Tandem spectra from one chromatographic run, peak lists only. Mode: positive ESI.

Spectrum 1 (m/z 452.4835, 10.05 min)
strong (>30%): 413.2660
medium (5-30%): 452.4798 414.2716 438.3627 161.0949 301.1440 284.3048 415.2679
weak (<5%): 173.0453 385.2343 427.7433 336.2624 298.2925 450.2013 329.3167 302.1446 256.2685 133.0974 431.2741 392.2704 405.3387 383.1315

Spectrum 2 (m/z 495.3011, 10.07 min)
strong (>30%): 495.2988
weak (<5%): 226.9523 294.9374 360.3211 158.9605 493.5469 304.7029 150.1298 183.0780 311.2800 200.1104 137.1308 289.2050 479.4975 362.9208 493.2298 475.3443 493.7753 460.4273 492.4097 260.2119 475.3053

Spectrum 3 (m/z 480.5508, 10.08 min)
strong (>30%): 480.5497 413.2651
medium (5-30%): 414.2693 298.2764 396.2574 441.3003 147.1187 158.9998 254.2871 256.2141 394.2790 172.0229 477.3063
weak (<5%): 184.0380 343.1438 478.3778 243.1386 268.1145 95.0841 249.1841 415.2755 478.5435

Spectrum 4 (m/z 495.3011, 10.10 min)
strong (>30%): 495.2991
medium (5-30%): 226.9514 158.9608 492.5545 360.3242
weak (<5%): 492.3084 493.7005 308.3200 159.1530 220.1184 439.3841 493.3404 374.1003 108.0784 361.3423 242.2792 301.1351 241.8216 432.1465 433.2188 141.0508 213.1088

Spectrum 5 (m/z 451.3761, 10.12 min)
strong (>30%): 451.3729 413.2643
medium (5-30%): 414.2651 449.3484 123.1184 337.1753 402.2469 243.1232 305.1583 413.5056 189.0288 411.3068 133.0847 390.0657 367.1229 448.2865 151.1485 411.1373 307.7994 197.1149 394.2158

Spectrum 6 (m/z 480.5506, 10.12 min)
strong (>30%): 480.5497
medium (5-30%): 394.2617 477.3565 184.0003 441.2960 338.3421 139.0029 326.3075 155.9926 177.0848 242.2891 221.0761 280.9352 461.3376 413.2650 463.3448 478.5219 241.0793 433.2104 199.0561 288.1568 453.5222

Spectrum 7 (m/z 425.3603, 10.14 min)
strong (>30%): 425.3568 360.3213
medium (5-30%): 361.3398 423.2325 199.1431 337.3250 189.0999 269.2204 385.1870 365.1575 193.0506 337.1161 422.3551 127.1133 134.0945 381.3450 395.2783 143.1028 310.3010 355.0433 391.2851 377.2848

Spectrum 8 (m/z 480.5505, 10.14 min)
strong (>30%): 480.5475
medium (5-30%): 394.2585 177.1642 146.0728 395.2681 223.0989 201.0745
weak (<5%): 449.2849 299.1522 441.2549 442.2128 340.0098 477.3860 425.2560 190.0398 361.3225 477.4208 478.3353 275.1076 336.3205 397.2773 407.2760

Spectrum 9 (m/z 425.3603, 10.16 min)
strong (>30%): 425.3592
medium (5-30%): 360.3205 224.1619 153.1078 185.8871 423.2283 273.1212 378.2854 327.1679 343.1851 59.0386 239.1459 149.0250 381.3147 385.2307 406.4017 423.3628

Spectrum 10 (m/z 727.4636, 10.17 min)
strong (>30%): 727.4618
medium (5-30%): 592.8219 391.2863 725.5087 374.2971 271.1708 524.3998 309.1463 710.4367 664.3605 423.1376 724.4574 178.0824 252.8782 297.1904 250.0997 448.3371 621.3562 141.0699 375.2565 391.3410 564.1780

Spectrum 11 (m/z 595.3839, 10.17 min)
strong (>30%): 595.3845
medium (5-30%): 593.4178 220.9344 265.1510 301.2184 339.1889 491.3160 207.1714 577.4495 593.3817 538.3886 457.8481 156.0624 342.1240 547.2314 207.0941 552.9639 255.1230 277.1853 230.1099 407.1925 451.2201

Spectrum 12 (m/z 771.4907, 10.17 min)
strong (>30%): 771.4874
medium (5-30%): 362.9263 769.5278 226.9550 339.3465 217.1053 769.4815 430.9085 498.8983 369.2009 495.4230 365.1963 249.1280 290.2151 570.3690 175.0805 133.0895 137.1000 304.1305 432.9046 267.0862 298.9256

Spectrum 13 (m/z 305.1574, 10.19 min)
strong (>30%): 305.1553
medium (5-30%): 173.1081 155.0742 139.9868 223.1080 257.1869 287.1914 303.1015 303.3011 214.1794 303.1422

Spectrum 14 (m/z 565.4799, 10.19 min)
strong (>30%): 565.4793
medium (5-30%): 294.9406 226.9484 562.3817 304.1996 339.1995 455.1048 362.9236 173.0741 550.4668 157.0958 452.4634 456.2676 442.2435 503.3482 562.5359 160.9686 312.2572 226.8726 420.2883 528.4360 506.5644

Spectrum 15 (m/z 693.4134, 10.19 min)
strong (>30%): 693.4136
medium (5-30%): 360.3228 689.5116 691.4944 691.4003 690.4042 375.2497 284.2880 690.5770 219.0684 172.1405 435.2042 332.2270 313.0561 691.4471 405.2385 437.2591 228.1965 623.4957 260.2249 336.9635 556.8782

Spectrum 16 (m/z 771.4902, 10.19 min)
strong (>30%): 771.4904
medium (5-30%): 226.9502 769.4647 158.9616 768.5242 262.1730 768.5792 769.5729 566.8912 575.4227 407.3125 466.2113 499.1155 276.1851 524.3491 301.1766 219.0949 353.2645 159.9651 325.0757 575.3893 437.3964

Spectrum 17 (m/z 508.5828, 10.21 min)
strong (>30%): 508.5777
weak (<5%): 505.3913 242.2772 467.3539 226.9488 256.2976 506.3754 181.1171 156.1336 149.0196 443.3763 151.0772 306.8985 409.7332 462.4970 226.1411 182.9269 262.1800 505.2375 505.3459 284.2637 324.8021

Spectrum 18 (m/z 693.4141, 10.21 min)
strong (>30%): 693.4106
medium (5-30%): 689.5202 357.2364 691.4628 689.4810 689.4178 690.5232 337.1767 360.3214 391.2450 275.1368 691.7815 269.1056 681.4418 243.2157 259.1658 628.4088 618.3510 158.9644 199.1539 403.1247 377.3322

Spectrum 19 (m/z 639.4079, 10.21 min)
strong (>30%): 639.4046
medium (5-30%): 569.3153 281.1949 371.0145 623.4194 210.1838 273.0774 553.4861 637.3873 337.3427 459.2059 268.3063 305.1715 359.2214 178.0923 197.1208 283.2612 352.1832 526.2316 172.1140 301.1620 393.2554

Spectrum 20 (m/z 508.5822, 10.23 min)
strong (>30%): 508.5802
weak (<5%): 505.3612 256.2997 506.3300 461.4400 149.0563 272.1281 360.3357 416.3068 506.8220 421.2105 138.0833 441.2590 445.3280 281.1553 282.3279 369.6937 273.9468 395.9881 439.2343 459.9832 506.4162

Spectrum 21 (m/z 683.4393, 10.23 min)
strong (>30%): 683.4335
medium (5-30%): 680.4597 360.3265 681.4302 376.3187 374.3067 680.4250 130.9897 383.2090 176.0770 262.1782 283.1411 347.3152 199.1459 307.1815 360.1846 465.2616 680.5361 283.2599 375.3290 340.8985 258.0812

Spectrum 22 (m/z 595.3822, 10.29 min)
strong (>30%): 595.3802
medium (5-30%): 525.2891 341.2115 342.2137 415.2758 277.1018 339.1808 189.0478 149.1340 191.0170 169.1038 175.1170 475.2617 261.1469 384.2928 518.3316 253.8904 341.1851 493.3507 526.3006 222.0714 593.4517

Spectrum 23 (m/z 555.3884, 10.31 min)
strong (>30%): 555.3855
medium (5-30%): 552.3583 340.3597 553.2624 341.3521 216.1001 553.4058 209.1582 218.1237 167.1142 265.2121 552.4154 198.2061 469.2025 468.1812 279.0834 227.1753 310.9079 265.1181 287.1844 388.7499 538.3414

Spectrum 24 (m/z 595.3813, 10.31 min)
strong (>30%): 595.3806
medium (5-30%): 341.2025 525.2796 109.0614 527.2717 339.3422 226.9533 365.2198 508.5724 593.4036 125.0962 242.9307 368.1798 271.0785 287.0698 343.2139 227.1903 360.3396 363.1750 593.4578 271.3276 295.1552

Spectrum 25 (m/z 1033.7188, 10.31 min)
strong (>30%): 1033.7148
medium (5-30%): 1031.7089 439.3338 498.9002 430.9008 1032.0402 370.2373 1030.6696 421.7909 593.4460 457.2682 356.1133 1029.6718 221.1737 407.3082 1030.5702 488.8036 262.1708 257.0686 669.9216 309.1276 313.2742

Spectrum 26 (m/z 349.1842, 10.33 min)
strong (>30%): 349.1825
medium (5-30%): 210.1848 142.1759 143.0815 285.2150 215.9511 316.2300 235.9095 194.0892 227.1995 259.1761 311.3540 347.1682 317.6686 287.2690 309.2469 347.2559
weak (<5%): 333.3054 347.1355 212.2033

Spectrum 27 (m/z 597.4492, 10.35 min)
strong (>30%): 595.3795 341.2088 597.4484
medium (5-30%): 342.2134 195.0383 343.2216 226.9500 309.2743 308.7250 303.0684 291.9154 165.0876 413.2096 594.3859 469.3615 477.3986 141.0222 200.9473 577.4621 375.1975 511.0795 559.4304

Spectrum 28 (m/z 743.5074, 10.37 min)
strong (>30%): 743.5036
weak (<5%): 741.4717 389.2282 673.4728 740.4909 741.5365 226.9482 723.4828 147.1160 299.3067 252.8764 576.4424 371.2332 399.2359 427.1990 265.9581 336.9318 740.5382 347.1330 392.3798 461.2513 255.2303

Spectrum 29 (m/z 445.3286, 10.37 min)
strong (>30%): 445.3246
medium (5-30%): 403.2977 443.2531 312.2671 257.1991 387.3731 184.0674 235.1636 336.2616 158.9594 257.2789 376.3317 442.3065 226.9500 264.9330 319.1382 399.3653 364.1650 204.0656 443.3498
weak (<5%): 353.1458 443.3099

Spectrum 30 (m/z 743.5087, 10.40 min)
strong (>30%): 743.5057
medium (5-30%): 741.4808
weak (<5%): 362.9251 605.3600 174.1441 227.1936 281.6899 216.1501 560.4773 229.0815 654.4755 509.3903 200.9540 484.8738 149.0591 537.4603 676.9417 220.1746 358.3178 347.2267 435.3344 717.4294

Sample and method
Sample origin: Cyanobacteria
Instrument: maXis
Preparation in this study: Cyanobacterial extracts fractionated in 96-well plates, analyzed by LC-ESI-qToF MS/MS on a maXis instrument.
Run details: method: LC-ESI-qToF MS/MS, maXis
Dataset: Cyanobacteria
